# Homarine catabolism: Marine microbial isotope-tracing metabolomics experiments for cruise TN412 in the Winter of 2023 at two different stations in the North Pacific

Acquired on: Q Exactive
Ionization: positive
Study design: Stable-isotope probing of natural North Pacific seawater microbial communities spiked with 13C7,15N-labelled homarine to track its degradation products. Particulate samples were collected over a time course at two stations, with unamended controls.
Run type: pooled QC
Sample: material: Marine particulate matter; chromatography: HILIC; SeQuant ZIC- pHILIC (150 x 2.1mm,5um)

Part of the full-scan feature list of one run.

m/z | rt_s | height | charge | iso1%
167.093 | 153 | 7.7e4 | - | -
139.098 | 153 | 7.7e4 | - | -
163.098 | 153 | 7.4e4 | - | -
123.067 | 153 | 7.1e4 | - | -
115.087 | 153 | 6.5e4 | - | -
195.088 | 153 | 5.7e4 | - | -
178.108 | 153 | 4.8e4 | - | -
129.066 | 153 | 4.5e4 | - | -
91.051 | 153 | 4.4e4 | - | -
69.045 | 153 | 3.8e4 | - | -
138.103 | 153 | 3.6e4 | - | -
234.134 | 153 | 3.6e4 | - | -
161.081 | 153 | 3.5e4 | - | -
139.087 | 153 | 3.5e4 | - | -
96.089 | 154 | 2.9e5 | - | -
79.022 | 155 | 9.8e4 | - | -
125.038 | 156 | 7.5e4 | - | -
362.023 | 156 | 4.4e4 | - | -
318.900 | 156 | 3.2e4 | - | -
399.109 | 157 | 3.9e4 | - | -
252.025 | 157 | 3.6e4 | - | -
136.062 | 157 | 3.5e4 | - | -
159.113 | 158 | 3.9e4 | - | -
257.152 | 159 | 3.3e4 | - | -
112.051 | 161 | 4.9e4 | - | -
72.045 | 161 | 4.7e4 | - | -
88.051 | 161 | 4.0e4 | - | -
69.045 | 161 | 3.7e4 | - | -
95.044 | 163 | 3.5e4 | - | -
260.113 | 164 | 1.0e5 | - | -
256.059 | 164 | 5.0e4 | - | -
144.928 | 166 | 5.4e4 | - | -
112.087 | 166 | 2.1e5 | - | -
316.188 | 166 | 4.1e4 | - | -
366.373 | 166 | 3.4e4 | - | -
99.075 | 166 | 3.3e4 | - | -
373.036 | 167 | 4.0e4 | - | -
112.175 | 169 | 4.2e4 | - | -
199.181 | 170 | 3.7e4 | - | -
124.097 | 171 | 4.7e4 | - | -
117.102 | 171 | 4.0e4 | - | -
400.916 | 172 | 4.4e4 | 3 | 56
97.040 | 173 | 1.5e5 | - | -
355.368 | 173 | 3.6e4 | - | -
96.089 | 174 | 3.6e5 | - | -
137.082 | 175 | 1.4e5 | - | -
195.088 | 175 | 3.7e4 | - | -
353.936 | 176 | 2.2e5 | - | -
231.251 | 177 | 4.1e4 | - | -
365.207 | 177 | 3.7e4 | - | -
355.934 | 178 | 1.3e5 | - | -
112.421 | 179 | 4.3e4 | - | -
69.045 | 179 | 8.9e4 | - | -
112.050 | 179 | 3.2e4 | - | -
228.232 | 181 | 4.7e4 | - | -
88.076 | 182 | 3.6e5 | - | -
74.061 | 182 | 2.4e5 | - | -
384.358 | 184 | 3.5e4 | - | -
85.077 | 187 | 3.4e5 | - | -
103.087 | 187 | 1.8e5 | - | -
72.081 | 188 | 1.8e5 | - | -
198.134 | 189 | 3.4e4 | - | -
239.149 | 189 | 3.3e4 | - | -
384.403 | 189 | 3.2e4 | - | -
151.098 | 190 | 3.3e5 | - | -
136.087 | 190 | 2.9e5 | - | -
154.098 | 190 | 2.5e5 | - | -
126.066 | 190 | 2.3e5 | - | -
163.098 | 190 | 2.0e5 | - | -
179.093 | 190 | 1.9e5 | - | -
113.071 | 190 | 1.8e5 | - | -
152.082 | 190 | 1.7e5 | - | -
149.082 | 190 | 1.7e5 | - | -
138.066 | 190 | 1.6e5 | - | -
181.107 | 190 | 1.6e5 | - | -
165.114 | 190 | 1.6e5 | - | -
111.092 | 190 | 1.6e5 | - | -
109.076 | 190 | 1.5e5 | - | -
166.098 | 190 | 1.5e5 | - | -
139.098 | 190 | 1.5e5 | - | -
167.093 | 190 | 1.4e5 | - | -
128.082 | 190 | 1.3e5 | - | -
108.056 | 190 | 1.2e5 | - | -
138.103 | 190 | 1.2e5 | - | -
114.066 | 190 | 1.1e5 | - | -
212.074 | 190 | 1.0e5 | - | -
175.097 | 190 | 9.8e4 | - | -
96.056 | 190 | 9.7e4 | - | -
111.067 | 190 | 9.3e4 | - | -
99.067 | 190 | 9.1e4 | - | -
121.076 | 190 | 8.6e4 | - | -
100.051 | 190 | 8.5e4 | - | -
195.088 | 190 | 8.2e4 | - | -
139.087 | 190 | 8.0e4 | - | -
236.114 | 190 | 7.6e4 | - | -
107.061 | 190 | 7.3e4 | - | -
120.056 | 190 | 7.0e4 | - | -
99.092 | 190 | 5.7e4 | - | -
233.113 | 190 | 5.0e4 | - | -
85.040 | 190 | 5.0e4 | - | -
125.090 | 190 | 4.6e4 | - | -
93.045 | 190 | 4.1e4 | - | -
127.050 | 190 | 3.7e4 | - | -
111.080 | 190 | 3.2e4 | - | -
73.065 | 191 | 3.6e4 | - | -
128.071 | 191 | 3.5e4 | - | -
131.090 | 192 | 1.5e5 | - | -
152.047 | 192 | 3.4e4 | - | -
155.118 | 193 | 6.6e4 | - | -
230.248 | 196 | 2.2e5 | - | -
280.175 | 196 | 9.6e4 | - | -
112.421 | 196 | 4.6e4 | - | -
115.123 | 196 | 3.5e4 | - | -
166.061 | 197 | 4.7e4 | - | -
242.223 | 197 | 3.4e4 | - | -
340.348 | 198 | 4.2e4 | - | -
125.096 | 198 | 3.2e4 | - | -
173.081 | 199 | 2.0e5 | - | -
252.144 | 199 | 1.8e5 | - | -
257.100 | 199 | 8.4e4 | - | -
366.373 | 199 | 3.4e4 | - | -
235.118 | 200 | 1.6e5 | - | -
124.112 | 200 | 3.7e4 | - | -
111.044 | 200 | 4.6e4 | - | -
158.154 | 200 | 3.6e4 | - | -
155.070 | 202 | 4.9e4 | - | -
473.198 | 202 | 2.1e5 | - | -
188.128 | 202 | 7.0e4 | - | -
112.421 | 205 | 3.8e4 | - | -
474.201 | 206 | 3.9e4 | - | -
87.045 | 207 | 3.2e4 | - | -
139.123 | 212 | 3.3e4 | - | -
112.175 | 214 | 4.2e4 | - | -
106.087 | 214 | 2.2e5 | - | -
213.094 | 214 | 3.7e4 | - | -
156.063 | 215 | 5.5e4 | - | -
420.145 | 215 | 3.8e4 | - | -
329.280 | 216 | 3.4e4 | - | -
74.061 | 217 | 3.0e5 | - | -
110.072 | 217 | 2.9e5 | - | -
122.071 | 217 | 2.8e5 | - | -
137.082 | 217 | 2.3e5 | - | -
154.097 | 217 | 1.8e5 | - | -
117.066 | 217 | 1.5e5 | - | -
136.087 | 217 | 1.4e5 | - | -
151.098 | 217 | 1.3e5 | - | -
102.067 | 217 | 1.3e5 | - | -
126.066 | 217 | 1.1e5 | - | -
152.082 | 217 | 1.1e5 | - | -
164.093 | 217 | 1.1e5 | - | -
128.082 | 217 | 1.1e5 | - | -
115.087 | 217 | 1.0e5 | - | -
89.071 | 217 | 9.7e4 | - | -
167.093 | 217 | 9.6e4 | - | -
127.087 | 217 | 9.6e4 | - | -
163.098 | 217 | 9.1e4 | - | -
149.082 | 217 | 9.0e4 | - | -
114.066 | 217 | 8.5e4 | - | -
123.067 | 217 | 6.7e4 | - | -
126.103 | 217 | 6.6e4 | - | -
138.103 | 217 | 6.4e4 | - | -
153.077 | 217 | 6.3e4 | - | -
150.103 | 217 | 5.8e4 | - | -
144.077 | 217 | 5.5e4 | - | -
87.092 | 217 | 5.4e4 | - | -
143.082 | 217 | 5.1e4 | - | -
175.098 | 217 | 5.0e4 | - | -
195.088 | 217 | 4.8e4 | - | -
116.082 | 217 | 4.7e4 | - | -
72.045 | 217 | 4.5e4 | - | -
121.076 | 217 | 3.8e4 | - | -
100.040 | 217 | 3.7e4 | - | -
139.087 | 217 | 3.6e4 | - | -
236.113 | 217 | 3.5e4 | - | -
96.089 | 218 | 3.6e5 | - | -
139.098 | 218 | 9.6e4 | - | -
179.093 | 218 | 9.5e4 | - | -
119.082 | 218 | 3.9e4 | - | -
223.118 | 218 | 3.9e4 | - | -
267.144 | 219 | 2.2e5 | 1 | 16
249.133 | 219 | 1.1e5 | - | -
93.041 | 219 | 6.4e4 | - | -
116.071 | 220 | 1.9e5 | - | -
400.915 | 220 | 3.4e4 | - | -
108.081 | 220 | 3.3e4 | - | -
112.051 | 221 | 4.5e4 | - | -
99.044 | 223 | 6.1e4 | - | -
112.421 | 223 | 4.7e4 | - | -
212.074 | 224 | 7.4e4 | - | -
112.200 | 224 | 3.3e4 | - | -
96.081 | 224 | 9.0e4 | - | -
226.053 | 225 | 3.4e4 | - | -
88.076 | 226 | 3.7e5 | - | -
160.097 | 227 | 5.9e4 | - | -
340.348 | 227 | 4.9e4 | - | -
120.972 | 228 | 3.2e4 | - | -
112.050 | 229 | 3.2e4 | - | -
203.139 | 231 | 3.5e4 | - | -
253.113 | 231 | 3.3e4 | - | -
96.089 | 232 | 3.4e5 | - | -
112.087 | 232 | 1.4e5 | - | -
102.055 | 233 | 3.8e4 | - | -
319.055 | 233 | 3.7e4 | - | -
329.280 | 234 | 3.2e4 | - | -
178.072 | 235 | 3.2e4 | - | -
141.102 | 235 | 3.4e4 | - | -
252.109 | 236 | 2.4e5 | - | -
136.062 | 236 | 8.1e4 | - | -
161.129 | 237 | 1.6e5 | - | -
99.075 | 237 | 5.0e4 | - | -
172.097 | 237 | 4.4e4 | - | -
128.071 | 237 | 4.4e4 | - | -
123.067 | 237 | 3.3e4 | - | -
132.102 | 238 | 8.6e4 | - | -
82.538 | 239 | 3.4e4 | - | -
189.123 | 240 | 6.3e4 | - | -
155.034 | 240 | 6.3e4 | - | -
112.175 | 240 | 4.5e4 | - | -
67.042 | 244 | 3.6e4 | - | -
257.267 | 245 | 5.9e4 | - | -
154.107 | 245 | 3.5e4 | - | -
85.077 | 246 | 2.5e5 | - | -
119.082 | 246 | 1.0e5 | - | -
324.077 | 246 | 1.1e5 | - | -
216.171 | 246 | 5.0e4 | - | -
250.051 | 246 | 4.9e4 | - | -
112.024 | 246 | 3.6e4 | - | -
70.066 | 247 | 9.7e4 | - | -
159.063 | 247 | 7.3e4 | - | -
242.223 | 247 | 3.9e4 | - | -
137.081 | 248 | 9.4e4 | - | -
91.042 | 248 | 4.1e4 | - | -
202.217 | 248 | 3.9e4 | - | -
141.114 | 248 | 3.3e4 | - | -
102.067 | 249 | 1.0e5 | - | -
155.118 | 249 | 6.9e4 | - | -
145.097 | 249 | 5.4e4 | - | -
99.092 | 249 | 4.2e4 | - | -
84.081 | 249 | 4.0e4 | - | -
142.098 | 249 | 3.3e4 | - | -
153.077 | 249 | 3.2e4 | - | -
88.076 | 250 | 3.1e5 | - | -
284.295 | 250 | 1.1e5 | - | -
212.074 | 250 | 9.6e4 | - | -
118.123 | 250 | 8.2e4 | - | -
112.421 | 250 | 4.1e4 | - | -
124.042 | 250 | 3.7e4 | - | -
97.089 | 251 | 5.0e4 | - | -
93.045 | 253 | 1.1e5 | - | -
61.040 | 254 | 2.7e5 | - | -
140.054 | 254 | 4.2e4 | - | -
122.043 | 256 | 6.8e4 | - | -
91.055 | 257 | 2.2e5 | 1 | 11
144.138 | 260 | 6.3e4 | - | -
120.066 | 260 | 4.0e4 | - | -
142.123 | 262 | 7.8e4 | - | -
112.051 | 262 | 5.6e4 | - | -
112.421 | 262 | 4.6e4 | - | -
506.040 | 262 | 3.5e4 | - | -
107.086 | 262 | 3.4e4 | - | -
159.030 | 263 | 3.8e4 | - | -
112.024 | 265 | 3.7e4 | - | -
219.048 | 265 | 3.5e4 | - | -
362.023 | 265 | 3.3e4 | - | -
114.119 | 266 | 1.6e5 | - | -
124.112 | 266 | 4.7e4 | - | -
170.118 | 267 | 1.7e5 | - | -
188.128 | 267 | 1.0e5 | - | -
273.094 | 267 | 1.4e5 | 1 | 15
154.098 | 267 | 5.3e4 | - | -
181.108 | 267 | 3.3e4 | - | -
112.200 | 267 | 3.3e4 | - | -
96.081 | 271 | 8.0e4 | - | -
167.093 | 271 | 3.4e4 | - | -
194.067 | 272 | 8.1e4 | - | -
112.051 | 272 | 7.4e4 | - | -
108.081 | 273 | 3.4e4 | - | -
96.081 | 274 | 8.8e4 | - | -
112.175 | 274 | 4.6e4 | - | -
352.072 | 274 | 3.2e4 | - | -
380.191 | 276 | 5.2e4 | - | -
137.069 | 277 | 1.3e5 | - | -
338.056 | 278 | 5.7e4 | - | -
85.040 | 278 | 3.2e4 | - | -
91.030 | 278 | 9.7e4 | - | -
115.087 | 279 | 1.8e5 | - | -
241.003 | 279 | 6.5e4 | - | -
268.139 | 279 | 3.8e4 | - | -
70.066 | 280 | 8.8e4 | - | -
246.243 | 280 | 3.2e4 | - | -
112.421 | 281 | 5.0e4 | - | -
415.211 | 282 | 3.2e4 | - | -
102.067 | 283 | 1.0e5 | - | -
116.082 | 283 | 6.5e4 | - | -
149.082 | 283 | 4.7e4 | - | -
144.077 | 283 | 4.6e4 | - | -
100.051 | 283 | 4.3e4 | - | -
181.108 | 283 | 4.0e4 | - | -
167.093 | 283 | 3.6e4 | - | -
69.045 | 283 | 3.4e4 | - | -
156.077 | 283 | 3.3e4 | - | -
112.051 | 284 | 5.6e4 | - | -
114.113 | 285 | 3.4e4 | - | -
119.082 | 286 | 9.3e4 | - | -
97.992 | 286 | 3.6e4 | - | -
164.136 | 286 | 3.5e4 | - | -
89.060 | 286 | 3.3e4 | - | -
209.103 | 287 | 2.4e5 | - | -
120.102 | 287 | 2.1e5 | - | -
110.097 | 287 | 8.0e4 | - | -
97.040 | 287 | 5.6e4 | - | -
106.066 | 287 | 4.8e4 | - | -
258.170 | 287 | 3.5e4 | - | -
192.077 | 288 | 8.4e4 | - | -
335.978 | 288 | 6.2e4 | - | -
115.123 | 288 | 3.3e4 | - | -
139.123 | 290 | 3.4e4 | - | -
137.082 | 291 | 2.0e5 | - | -
151.098 | 291 | 1.4e5 | - | -
136.087 | 291 | 1.4e5 | - | -
163.098 | 291 | 1.1e5 | - | -
154.098 | 291 | 1.0e5 | - | -
126.066 | 291 | 1.0e5 | - | -
149.082 | 291 | 1.0e5 | - | -
138.066 | 291 | 9.7e4 | - | -
164.093 | 291 | 8.1e4 | - | -
126.103 | 291 | 7.3e4 | - | -
138.103 | 291 | 6.3e4 | - | -
99.067 | 291 | 4.9e4 | - | -
96.056 | 291 | 4.6e4 | - | -
139.087 | 291 | 3.9e4 | - | -
173.081 | 291 | 3.6e4 | - | -
82.538 | 292 | 3.6e4 | - | -
125.043 | 294 | 5.3e4 | - | -
144.077 | 294 | 3.8e4 | - | -
112.421 | 295 | 4.0e4 | - | -
86.061 | 296 | 1.9e5 | - | -
383.218 | 297 | 8.9e4 | - | -
96.081 | 297 | 6.8e4 | - | -
141.113 | 297 | 5.1e4 | - | -
216.095 | 297 | 3.6e4 | - | -
67.055 | 298 | 7.4e4 | - | -
270.111 | 298 | 4.0e4 | - | -
137.082 | 299 | 1.9e5 | - | -
140.082 | 299 | 1.9e5 | - | -
136.087 | 299 | 1.3e5 | - | -
151.098 | 299 | 1.0e5 | - | -
152.082 | 299 | 8.9e4 | - | -
179.093 | 299 | 7.6e4 | - | -
164.093 | 299 | 6.9e4 | - | -
142.098 | 299 | 5.5e4 | - | -
123.067 | 299 | 5.2e4 | - | -
106.087 | 299 | 8.3e4 | - | -
120.972 | 299 | 3.5e4 | - | -
199.181 | 300 | 4.0e4 | - | -
148.097 | 300 | 3.4e4 | - | -
251.985 | 301 | 9.0e4 | - | -
251.160 | 301 | 3.9e4 | - | -
282.119 | 302 | 3.2e4 | - | -
266.007 | 303 | 3.4e4 | - | -
270.098 | 304 | 3.5e4 | - | -
215.088 | 306 | 3.3e4 | - | -
94.046 | 307 | 1.3e5 | - | -
214.065 | 308 | 2.4e5 | 1 | 13
367.094 | 308 | 1.4e5 | - | -
362.093 | 308 | 4.9e4 | - | -
269.100 | 309 | 1.7e5 | - | -
85.051 | 309 | 1.2e5 | - | -
100.040 | 309 | 3.8e4 | - | -
82.538 | 310 | 3.9e4 | - | -
104.107 | 310 | 3.3e4 | - | -
60.064 | 310 | 4.4e4 | - | -
137.082 | 311 | 3.5e5 | - | -
151.098 | 311 | 2.4e5 | - | -
140.082 | 311 | 2.4e5 | - | -
136.087 | 311 | 2.3e5 | - | -
163.098 | 311 | 1.7e5 | - | -
164.093 | 311 | 1.5e5 | - | -
154.098 | 311 | 1.5e5 | - | -
149.082 | 311 | 1.5e5 | - | -
109.076 | 311 | 1.5e5 | - | -
111.092 | 311 | 1.4e5 | - | -
167.093 | 311 | 1.3e5 | - | -
152.082 | 311 | 1.2e5 | - | -
138.066 | 311 | 1.2e5 | - | -
179.093 | 311 | 1.2e5 | - | -
139.098 | 311 | 1.2e5 | - | -
137.065 | 311 | 1.2e5 | - | -
138.103 | 311 | 1.1e5 | - | -
108.056 | 311 | 9.9e4 | - | -
128.082 | 311 | 9.5e4 | - | -
98.060 | 311 | 6.6e4 | - | -
96.056 | 311 | 6.4e4 | - | -
202.109 | 311 | 5.8e4 | - | -
195.088 | 311 | 5.7e4 | - | -
107.061 | 311 | 5.4e4 | - | -
112.421 | 311 | 5.3e4 | - | -
153.077 | 311 | 4.9e4 | - | -
105.045 | 311 | 4.8e4 | - | -
156.077 | 311 | 4.3e4 | - | -
